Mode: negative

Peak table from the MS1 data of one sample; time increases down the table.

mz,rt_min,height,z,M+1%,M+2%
954.128,3.92,2.2e1,-,-,-
491.041,3.92,1.9e1,-,-,-
379.101,3.92,1.8e1,-,-,-
1030.039,3.92,9.1e0,-,-,-
429.138,3.93,4.1e1,-,-,-
711.116,3.93,3.9e1,-,-,-
259.010,3.93,3.3e1,-,-,-
527.064,3.93,2.7e1,-,-,-
152.897,3.93,2.7e1,-,-,-
115.925,3.93,1.4e1,-,-,-
529.986,3.94,4.7e1,-,-,-
672.248,3.94,1.8e1,-,-,-
629.947,3.94,9.1e0,-,-,-
429.145,3.95,2.9e1,-,-,-
183.016,3.95,1.0e1,-,-,-
650.104,3.96,2.7e1,-,-,-
651.117,3.96,9.1e0,-,-,-
137.010,3.97,3.8e1,-,-,-
739.200,3.97,4.3e1,-,-,-
447.052,3.97,3.5e1,-,-,-
550.082,3.97,2.6e1,-,-,-
427.093,3.97,2.5e1,-,-,-
115.922,3.97,1.6e1,-,-,-
455.088,3.98,4.8e1,-,-,-
439.037,3.98,4.5e1,-,-,-
164.046,3.98,4.2e1,-,-,-
839.162,3.98,1.6e1,-,-,-
325.096,3.99,3.6e1,-,-,-
769.213,3.99,2.8e1,-,-,-
428.008,3.99,2.8e1,-,-,-
473.998,3.99,2.6e1,-,-,-
811.126,3.99,2.4e1,-,-,-
818.231,3.99,1.8e1,-,-,-
627.159,4.00,1.3e1,-,-,-
137.013,4.02,3.2e1,-,-,-
423.161,4.02,2.2e1,-,-,-
503.171,4.02,1.2e1,-,-,-
494.092,4.02,1.1e1,-,-,-
307.098,4.03,2.6e1,-,-,-
101.027,4.03,1.8e1,-,-,-
358.033,4.03,1.4e1,-,-,-
989.323,4.03,9.1e0,-,-,-
492.105,4.03,4.3e1,-,-,-
798.327,4.03,2.0e1,-,-,-
179.060,4.03,1.8e1,-,-,-
973.367,4.04,4.2e1,-,-,-
992.362,4.04,3.0e1,-,-,-
959.348,4.04,2.8e1,-,-,-
880.339,4.05,2.9e1,-,-,-
505.179,4.05,2.8e1,-,-,-
717.284,4.05,2.2e1,-,-,-
829.308,4.05,1.8e1,-,-,-
748.253,4.07,1.6e1,-,-,-
628.252,4.08,9.4e0,-,-,-
947.321,4.08,4.1e0,-,-,-
973.335,4.08,1.0e1,-,-,-
747.256,4.09,3.0e1,-,-,-
179.056,4.09,2.7e1,-,-,-
146.940,4.09,1.2e1,-,-,-
808.111,4.09,1.2e1,-,-,-
178.026,4.09,1.1e1,-,-,-
152.908,4.09,5.1e0,-,-,-
160.896,4.10,6.1e0,-,-,-
736.167,4.11,1.6e1,-,-,-
206.973,4.11,1.1e1,-,-,-
741.223,4.12,3.1e1,-,-,-
581.190,4.12,1.6e1,-,-,-
103.924,4.12,1.2e1,-,-,-
482.067,4.12,1.0e1,-,-,-
521.208,4.13,3.5e1,-,-,-
217.863,4.13,9.1e0,-,-,-
831.208,4.13,4.1e0,-,-,-
552.192,4.13,2.8e1,-,-,-
173.873,4.13,9.1e0,-,-,-
567.139,4.15,4.1e1,-,-,-
657.174,4.15,3.5e1,-,-,-
1359.364,4.16,3.7e1,-,-,-
371.098,4.16,2.1e1,-,-,-
973.361,4.16,1.7e1,-,-,-
576.141,4.16,1.1e1,-,-,-
1345.358,4.16,1.1e1,-,-,-
537.185,4.16,9.7e0,-,-,-
137.010,4.17,4.3e1,-,-,-
462.132,4.18,3.3e1,-,-,-
729.246,4.18,2.0e1,-,-,-
667.196,4.19,3.9e1,-,-,-
566.134,4.19,2.4e1,-,-,-
163.043,4.19,9.0e0,-,-,-
190.928,4.19,5.1e0,-,-,-
209.044,4.20,2.8e1,-,-,-
695.215,4.20,2.1e1,-,-,-
769.221,4.21,3.8e1,-,-,-
481.057,4.21,1.3e1,-,-,-
164.047,4.21,1.0e1,-,-,-
651.072,4.21,7.1e0,-,-,-
552.180,4.22,2.7e1,-,-,-
491.206,4.22,1.5e1,-,-,-
546.117,4.22,8.0e0,-,-,-
477.055,4.23,2.2e1,-,-,-
1076.400,4.23,1.2e1,-,-,-
